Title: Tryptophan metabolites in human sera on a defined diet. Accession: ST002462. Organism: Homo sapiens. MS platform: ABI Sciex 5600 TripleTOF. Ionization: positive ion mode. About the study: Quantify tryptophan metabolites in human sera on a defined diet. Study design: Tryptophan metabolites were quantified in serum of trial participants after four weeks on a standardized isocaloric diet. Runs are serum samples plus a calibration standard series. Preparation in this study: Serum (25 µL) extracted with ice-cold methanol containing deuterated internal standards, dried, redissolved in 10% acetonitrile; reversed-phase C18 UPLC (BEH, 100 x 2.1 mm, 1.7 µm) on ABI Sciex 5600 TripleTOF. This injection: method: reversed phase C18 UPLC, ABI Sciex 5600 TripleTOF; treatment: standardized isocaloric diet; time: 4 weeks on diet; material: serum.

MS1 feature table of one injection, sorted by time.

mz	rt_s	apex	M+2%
273.289	874	1.7e2	-
421.340	874	1.6e2	-
355.153	874	1.6e2	-
351.346	874	1.6e2	-
379.333	874	1.4e2	-
405.273	874	1.3e2	-
242.310	874	8.3e1	-
407.287	876	7.3e2	-
297.277	876	5.8e2	-
369.240	876	5.2e2	-
219.234	876	4.2e2	-
233.253	876	2.1e2	-
439.881	876	1.6e2	-
397.239	876	1.5e2	-
125.106	876	9.1e1	-
255.261	879	9.7e2	-
427.338	879	9.2e2	-
357.322	879	9.2e2	-
354.236	879	7.3e2	68
425.343	879	6.8e2	-
239.264	879	5.7e2	-
227.225	879	4.1e2	-
319.264	879	3.7e2	-
249.213	879	3.6e2	-
466.346	879	3.5e2	-
252.261	879	3.3e2	-
342.320	879	3.2e2	-
307.261	879	3.2e2	-
367.344	879	3.2e2	-
313.325	879	3.2e2	-
417.352	879	3.0e2	-
490.424	879	2.9e2	-
295.230	879	2.2e2	-
301.246	879	2.0e2	-
345.283	879	2.0e2	-
377.313	879	1.9e2	-
419.300	879	1.7e2	-
95.093	879	1.5e2	-
337.269	879	1.5e2	-
267.262	879	1.5e2	-
